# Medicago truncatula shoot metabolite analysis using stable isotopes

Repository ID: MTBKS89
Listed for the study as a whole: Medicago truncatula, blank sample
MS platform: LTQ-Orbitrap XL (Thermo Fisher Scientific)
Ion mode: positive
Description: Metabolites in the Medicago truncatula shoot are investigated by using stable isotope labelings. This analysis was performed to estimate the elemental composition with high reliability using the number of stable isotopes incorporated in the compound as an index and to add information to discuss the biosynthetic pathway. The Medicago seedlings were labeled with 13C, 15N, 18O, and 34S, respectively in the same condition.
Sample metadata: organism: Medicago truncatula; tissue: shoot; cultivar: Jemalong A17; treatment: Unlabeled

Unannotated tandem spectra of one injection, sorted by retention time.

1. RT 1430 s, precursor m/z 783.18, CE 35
{"ms2": [[255.17,1.00],[256.12,0.57],[431.12,0.24],[353.15,0.22],[432.17,0.19],[354.10,0.12],[260.12,0.07],[261.13,0.03],[335.08,0.02],[608.29,0.02]]}

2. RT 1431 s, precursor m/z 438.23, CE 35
{"ms2": [[393.04,1.00],[144.99,0.57],[375.01,0.43],[392.30,0.29],[357.14,0.26],[420.17,0.24],[127.00,0.10],[421.05,0.09],[403.08,0.08],[339.24,0.08],[248.98,0.05],[385.12,0.05],[294.87,0.05],[394.21,0.05]]}

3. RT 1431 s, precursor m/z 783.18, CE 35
{"ms2": [[255.14,1.00],[431.20,0.27],[353.03,0.22],[256.24,0.14],[260.15,0.08],[748.23,0.05],[432.25,0.05],[747.60,0.04],[335.15,0.03],[607.17,0.03],[354.17,0.03],[299.16,0.03]]}

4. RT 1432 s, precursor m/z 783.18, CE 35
{"ms2": [[255.14,1.00],[256.14,0.73],[432.27,0.25],[353.13,0.23],[431.15,0.18],[354.25,0.18],[260.17,0.08],[261.26,0.06],[335.09,0.04],[608.25,0.03],[336.12,0.02]]}

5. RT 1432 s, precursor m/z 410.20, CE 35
{"ms2": [[392.97,1.00],[392.14,0.12],[375.02,0.10],[127.07,0.03],[289.42,0.03],[357.10,0.03],[365.16,0.02],[378.27,0.02]]}

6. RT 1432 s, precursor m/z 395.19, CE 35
{"ms2": [[376.95,1.00],[249.09,0.16],[349.11,0.14],[375.97,0.13],[231.01,0.12],[145.13,0.10],[331.14,0.10],[359.27,0.06],[307.46,0.06],[335.12,0.06],[233.22,0.06],[313.26,0.05],[215.10,0.05],[363.11,0.04]]}

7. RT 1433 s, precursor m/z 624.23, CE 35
{"ms2": [[589.10,1.00],[559.20,0.81],[311.25,0.16],[523.21,0.15],[541.24,0.13],[588.47,0.11],[323.28,0.10],[341.06,0.05],[606.40,0.03],[505.24,0.03],[325.17,0.02],[587.64,0.02]]}

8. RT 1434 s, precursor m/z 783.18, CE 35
{"ms2": [[255.14,1.00],[431.20,0.23],[353.12,0.22],[256.14,0.13],[747.98,0.07],[260.09,0.07],[432.20,0.04],[354.20,0.03],[335.13,0.02]]}

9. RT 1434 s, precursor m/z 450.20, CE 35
{"ms2": [[432.86,1.00],[415.10,0.75],[414.46,0.13],[431.92,0.10],[369.14,0.09],[396.97,0.08],[379.00,0.06],[351.23,0.06],[386.98,0.05],[441.66,0.03],[406.38,0.03],[440.94,0.03],[321.24,0.02],[418.62,0.02]]}

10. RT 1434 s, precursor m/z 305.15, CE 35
{"ms2": [[287.13,1.00],[164.11,0.29],[182.09,0.19],[152.17,0.15],[170.14,0.10],[136.14,0.03]]}

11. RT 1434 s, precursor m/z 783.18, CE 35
{"ms2": [[255.17,1.00],[256.14,0.65],[353.19,0.21],[432.23,0.21],[431.15,0.16],[354.17,0.15],[260.15,0.07],[261.21,0.04],[335.22,0.03],[607.78,0.02]]}

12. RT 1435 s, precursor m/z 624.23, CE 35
{"ms2": [[589.03,1.00],[559.13,0.80],[588.40,0.25],[541.22,0.18],[311.25,0.13],[323.26,0.12],[341.04,0.10],[523.19,0.10],[606.25,0.09],[605.59,0.03],[401.25,0.03],[505.13,0.03],[492.24,0.03],[358.86,0.02]]}

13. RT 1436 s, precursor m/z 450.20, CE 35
{"ms2": [[415.13,1.00],[432.94,0.89],[432.28,0.41],[414.52,0.31],[396.96,0.14],[431.29,0.09],[369.24,0.09],[378.98,0.07],[367.25,0.07],[413.46,0.06],[368.30,0.05],[430.51,0.04],[385.19,0.04],[387.20,0.03]]}

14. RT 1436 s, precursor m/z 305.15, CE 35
{"ms2": [[287.14,1.00],[164.11,0.21],[182.16,0.15],[152.17,0.09],[170.06,0.07]]}

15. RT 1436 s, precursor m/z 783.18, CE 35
{"ms2": [[255.14,1.00],[431.11,0.28],[353.14,0.21],[260.22,0.07],[607.22,0.02],[335.18,0.02],[299.15,0.02]]}

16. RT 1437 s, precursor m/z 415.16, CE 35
{"ms2": [[397.13,1.00],[371.24,0.70],[167.09,0.39],[149.04,0.31],[257.14,0.21],[379.33,0.18],[213.06,0.17],[275.11,0.15],[231.15,0.13],[121.13,0.12],[233.21,0.10],[361.02,0.08],[239.25,0.08],[215.23,0.08]]}

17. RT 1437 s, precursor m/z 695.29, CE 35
{"ms2": [[663.26,1.00],[556.25,0.31],[538.24,0.31],[677.30,0.28],[333.24,0.25],[351.11,0.21],[645.37,0.12],[315.23,0.07],[676.65,0.05],[659.27,0.04],[524.14,0.04],[631.26,0.03]]}

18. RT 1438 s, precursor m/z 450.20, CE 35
{"ms2": [[415.17,1.00],[433.00,0.60],[432.23,0.27],[397.14,0.21],[414.27,0.15],[369.20,0.10],[379.00,0.08],[351.26,0.04],[386.95,0.03],[431.25,0.03],[404.43,0.03],[293.32,0.03],[396.40,0.03]]}

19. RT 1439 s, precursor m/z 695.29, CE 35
{"ms2": [[663.21,1.00],[556.31,0.35],[538.30,0.31],[677.31,0.13],[333.23,0.12],[645.29,0.12],[351.19,0.09],[631.15,0.03],[524.37,0.03],[315.26,0.03],[539.17,0.02]]}

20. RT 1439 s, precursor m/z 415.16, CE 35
{"ms2": [[397.15,1.00],[371.33,0.84],[149.13,0.31],[167.04,0.31],[379.14,0.20],[257.23,0.18],[213.09,0.18],[121.04,0.18],[231.11,0.13],[275.18,0.10],[369.13,0.09],[229.09,0.08],[361.28,0.08],[239.23,0.08]]}

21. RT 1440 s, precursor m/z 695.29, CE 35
{"ms2": [[663.27,1.00],[556.30,0.34],[538.33,0.32],[645.31,0.09],[524.31,0.03],[677.37,0.03],[631.26,0.03],[333.22,0.02]]}

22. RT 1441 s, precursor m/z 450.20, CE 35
{"ms2": [[415.04,1.00],[432.75,0.83],[414.26,0.15],[369.39,0.14],[397.28,0.13],[431.93,0.12],[378.88,0.08],[396.55,0.07],[387.22,0.05],[386.46,0.05],[351.43,0.05],[368.63,0.04],[184.95,0.04],[406.25,0.03]]}

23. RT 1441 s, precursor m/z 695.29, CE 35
{"ms2": [[663.30,1.00],[664.28,0.72],[538.29,0.23],[556.28,0.20],[539.30,0.16],[557.42,0.16],[646.27,0.09],[645.29,0.09],[677.45,0.04],[678.33,0.04],[613.32,0.03],[614.22,0.02]]}

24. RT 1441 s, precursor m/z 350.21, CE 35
{"ms2": [[305.14,1.00],[287.18,0.07],[332.25,0.03],[331.64,0.03],[333.01,0.02]]}

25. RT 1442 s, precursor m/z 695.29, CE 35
{"ms2": [[663.28,1.00],[556.26,0.46],[538.30,0.33],[664.34,0.11],[645.31,0.09],[539.22,0.05],[524.24,0.05],[557.35,0.04],[631.25,0.04]]}

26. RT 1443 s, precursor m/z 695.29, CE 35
{"ms2": [[664.29,1.00],[663.42,0.49],[539.29,0.26],[557.40,0.23],[538.25,0.13],[556.28,0.11],[646.37,0.10],[645.31,0.04],[678.21,0.03],[632.40,0.03],[614.22,0.02]]}

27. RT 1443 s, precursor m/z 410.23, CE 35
{"ms2": [[365.12,1.00]]}

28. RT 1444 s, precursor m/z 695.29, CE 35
{"ms2": [[663.28,1.00],[556.28,0.46],[538.31,0.36],[664.28,0.13],[645.26,0.09],[539.29,0.05],[524.21,0.05],[557.35,0.03],[631.28,0.03]]}

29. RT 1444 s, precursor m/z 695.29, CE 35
{"ms2": [[663.27,1.00],[538.34,0.23],[556.31,0.21],[664.32,0.12],[645.28,0.08],[539.32,0.03]]}

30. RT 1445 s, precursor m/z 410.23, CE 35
{"ms2": [[365.12,1.00]]}

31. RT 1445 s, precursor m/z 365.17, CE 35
{"ms2": [[212.12,1.00],[166.16,0.21],[347.08,0.08],[194.10,0.07],[301.19,0.03],[182.21,0.03],[333.24,0.02]]}

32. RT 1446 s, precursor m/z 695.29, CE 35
{"ms2": [[663.25,1.00],[556.28,0.47],[538.28,0.37],[664.25,0.15],[645.31,0.09],[539.34,0.06],[524.30,0.04],[631.22,0.04],[557.42,0.03]]}

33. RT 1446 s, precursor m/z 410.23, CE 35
{"ms2": [[365.07,1.00],[392.19,0.03]]}

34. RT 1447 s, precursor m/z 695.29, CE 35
{"ms2": [[664.27,1.00],[663.30,0.85],[538.28,0.23],[539.29,0.21],[557.29,0.20],[556.22,0.18],[646.41,0.10],[645.31,0.07],[678.28,0.06],[632.22,0.02],[524.34,0.02]]}

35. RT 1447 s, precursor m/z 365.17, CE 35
{"ms2": [[212.13,1.00],[166.13,0.22],[347.24,0.10],[194.11,0.07],[301.17,0.04],[182.14,0.02],[261.16,0.02],[333.19,0.02]]}

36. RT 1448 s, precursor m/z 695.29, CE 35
{"ms2": [[663.28,1.00],[556.31,0.42],[538.34,0.33],[664.30,0.12],[645.26,0.09],[539.34,0.05],[524.22,0.04],[557.36,0.04],[677.13,0.04],[631.18,0.03]]}

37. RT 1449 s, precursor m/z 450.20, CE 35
{"ms2": [[415.10,1.00],[432.74,0.48],[414.27,0.13],[397.10,0.12],[369.32,0.08],[405.02,0.07],[431.71,0.06],[379.21,0.04],[167.14,0.03],[387.25,0.03],[275.31,0.03],[351.35,0.02],[378.60,0.02],[149.13,0.02]]}

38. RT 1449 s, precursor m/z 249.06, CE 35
{"ms2": [[231.07,1.00],[127.06,0.18],[173.06,0.09],[221.31,0.08],[207.15,0.07],[213.13,0.07],[203.13,0.07],[232.19,0.06],[240.14,0.04],[249.16,0.04],[189.18,0.04],[161.12,0.04],[124.05,0.04],[145.01,0.04]]}

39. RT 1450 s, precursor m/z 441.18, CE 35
{"ms2": [[397.28,1.00],[355.27,0.04],[289.07,0.04],[423.14,0.03],[245.12,0.03]]}

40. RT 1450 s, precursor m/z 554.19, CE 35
{"ms2": [[536.91,1.00],[501.06,0.63],[313.11,0.55],[355.20,0.37],[483.06,0.24],[331.11,0.24],[518.93,0.11],[397.27,0.10],[179.12,0.04],[502.13,0.04],[465.05,0.03],[379.23,0.03],[538.03,0.03],[289.25,0.03]]}

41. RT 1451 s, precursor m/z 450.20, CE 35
{"ms2": [[415.15,1.00],[432.84,0.33],[414.45,0.17],[397.23,0.17],[432.07,0.13],[379.04,0.10],[369.28,0.09],[405.08,0.08],[249.09,0.06],[167.13,0.04],[396.58,0.03],[351.30,0.03],[387.15,0.03],[231.01,0.02]]}

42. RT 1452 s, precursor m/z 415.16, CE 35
{"ms2": [[397.12,1.00],[167.22,0.38],[371.24,0.27],[149.06,0.26],[257.29,0.23],[379.12,0.21],[275.25,0.14],[233.15,0.11],[213.23,0.11],[231.07,0.10],[229.17,0.09],[121.14,0.09],[361.27,0.09],[293.20,0.07]]}

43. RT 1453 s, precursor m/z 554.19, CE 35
{"ms2": [[537.02,1.00],[501.00,0.66],[313.10,0.63],[355.25,0.42],[331.11,0.28],[483.18,0.27],[536.27,0.19],[397.26,0.16],[519.07,0.09],[179.08,0.05],[518.37,0.05],[379.31,0.05],[289.27,0.05],[482.52,0.04]]}

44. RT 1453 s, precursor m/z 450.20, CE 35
{"ms2": [[415.24,1.00],[397.06,0.67],[432.38,0.41],[414.58,0.41],[249.04,0.32],[379.07,0.27],[433.02,0.25],[405.18,0.12],[386.98,0.11],[369.41,0.11],[167.10,0.10],[396.43,0.09],[368.69,0.08],[231.11,0.07]]}

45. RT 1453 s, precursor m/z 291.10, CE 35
{"ms2": [[274.13,1.00],[246.17,0.24],[248.13,0.06],[189.11,0.04],[131.12,0.02],[245.29,0.02]]}

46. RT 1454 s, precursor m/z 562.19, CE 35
{"ms2": [[314.21,1.00],[386.18,0.29],[177.07,0.11]]}

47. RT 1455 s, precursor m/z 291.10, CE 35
{"ms2": [[274.16,1.00],[246.20,0.23],[248.18,0.04],[189.14,0.03],[245.29,0.02],[131.00,0.02]]}

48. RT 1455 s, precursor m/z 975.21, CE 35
{"ms2": [[799.18,1.00],[529.20,0.16],[353.18,0.15],[798.48,0.11],[447.25,0.10],[271.05,0.04],[623.21,0.04],[957.01,0.04],[957.80,0.02]]}

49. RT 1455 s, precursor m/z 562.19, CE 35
{"ms2": [[314.23,1.00],[386.21,0.29],[177.05,0.12]]}

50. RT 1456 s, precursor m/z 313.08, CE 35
{"ms2": [[269.12,1.00]]}

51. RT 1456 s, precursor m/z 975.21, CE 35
{"ms2": [[799.06,1.00],[447.22,0.13],[353.13,0.11],[529.16,0.10],[271.11,0.05],[623.15,0.04]]}

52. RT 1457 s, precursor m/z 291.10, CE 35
{"ms2": [[274.09,1.00],[246.14,0.23],[248.22,0.05],[189.19,0.04],[230.25,0.02]]}

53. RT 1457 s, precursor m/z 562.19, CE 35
{"ms2": [[314.26,1.00],[386.20,0.27],[177.07,0.11]]}

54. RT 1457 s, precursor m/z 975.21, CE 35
{"ms2": [[799.12,1.00],[800.04,0.39],[353.08,0.19],[529.27,0.15],[447.16,0.11],[623.23,0.11],[951.63,0.06],[931.57,0.05],[528.66,0.04],[932.43,0.04],[957.26,0.03],[271.29,0.03],[354.21,0.03],[746.90,0.02]]}

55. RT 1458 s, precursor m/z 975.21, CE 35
{"ms2": [[799.05,1.00],[353.05,0.18],[529.12,0.17],[447.30,0.13],[798.36,0.10],[271.16,0.05],[623.28,0.03],[957.28,0.02]]}

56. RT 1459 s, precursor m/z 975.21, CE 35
{"ms2": [[799.01,1.00],[800.02,0.34],[447.22,0.16],[529.17,0.14],[353.15,0.10],[623.07,0.05],[931.57,0.04],[958.11,0.04],[752.34,0.03],[354.12,0.03],[271.25,0.03],[813.56,0.03],[957.41,0.03]]}

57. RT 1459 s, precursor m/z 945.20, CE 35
{"ms2": [[769.12,1.00],[271.12,0.16],[323.25,0.12],[499.13,0.12],[447.29,0.11]]}

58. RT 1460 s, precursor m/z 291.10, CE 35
{"ms2": [[274.11,1.00],[246.15,0.22],[248.20,0.04],[189.06,0.03],[230.19,0.03],[245.31,0.02]]}

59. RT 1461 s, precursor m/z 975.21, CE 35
{"ms2": [[799.14,1.00],[353.13,0.11],[447.28,0.11],[529.18,0.11],[271.17,0.05],[623.14,0.04],[957.32,0.02]]}

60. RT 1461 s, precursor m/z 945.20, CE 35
{"ms2": [[769.06,1.00],[271.18,0.15],[447.15,0.11],[323.24,0.11],[499.11,0.07]]}
